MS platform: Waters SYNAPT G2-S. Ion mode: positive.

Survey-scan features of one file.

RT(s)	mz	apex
175	129.067	1.0e4
175	109.065	6.4e3
175	307.115	4.8e3
178	399.124	3.1e4
178	223.094	1.3e4
178	227.125	1.1e4
178	207.100	1.0e4
178	265.104	9.4e3
178	481.216	8.7e3
178	388.232	6.2e3
178	120.081	5.3e3
178	197.080	4.1e3
182	433.235	1.3e5
182	312.216	1.1e5
182	239.089	6.0e4
182	451.192	2.1e4
182	305.185	1.7e4
182	235.169	1.3e4
182	180.102	8.7e3
182	469.167	7.7e3
182	427.156	6.9e3
182	270.170	5.8e3
182	411.200	5.7e3
182	453.207	5.1e3
182	123.081	4.6e3
182	151.075	4.4e3
182	253.142	4.3e3
182	209.079	4.2e3
182	251.126	3.7e3
187	225.110	9.2e3
187	265.143	7.0e3
190	272.185	1.5e5
190	304.211	1.3e5
190	330.227	3.4e4
190	291.131	3.1e4
190	463.156	2.7e4
190	412.084	1.8e4
190	269.149	1.4e4
190	843.621	1.1e4
190	358.222	1.0e4
190	843.373	9.3e3
190	407.129	7.6e3
190	287.125	6.9e3
190	247.132	6.4e3
190	229.121	5.6e3
190	374.253	4.0e3
190	405.115	3.7e3
195	483.146	3.3e4
195	267.121	1.8e4
195	387.161	1.5e4
195	307.115	6.3e3
195	206.081	5.7e3
195	188.071	4.7e3
195	130.065	4.3e3
198	385.146	8.1e4
198	209.115	1.4e4
198	346.222	1.4e4
198	546.113	9.7e3
198	287.146	7.1e3
198	473.198	6.6e3
203	449.177	6.0e3
203	263.128	3.9e3
207	284.185	2.9e4
207	332.242	1.1e4
207	411.198	7.0e3
207	221.079	5.6e3
207	129.066	5.1e3
210	345.152	5.1e4
210	342.227	3.0e4
210	462.232	1.7e4
210	321.180	1.6e4
210	281.147	1.4e4
210	367.136	1.0e4
210	304.157	1.0e4
210	341.176	4.8e3
215	305.185	2.2e4
215	267.121	1.9e4
215	358.221	9.6e3
215	302.196	9.4e3
215	115.054	8.4e3
215	344.242	5.3e3
219	483.145	4.3e4
219	469.177	8.0e3
219	307.115	6.7e3
219	469.203	6.1e3
219	231.136	5.2e3
219	401.141	5.2e3
219	372.237	4.6e3
223	383.130	1.4e5
223	274.201	2.2e4
223	207.100	1.6e4
223	284.185	7.6e3
223	165.054	5.0e3
223	118.065	5.0e3
223	412.083	4.8e3
223	473.197	4.5e3
223	167.107	4.3e3
223	130.065	4.1e3
227	449.141	1.9e5
227	233.117	2.6e4
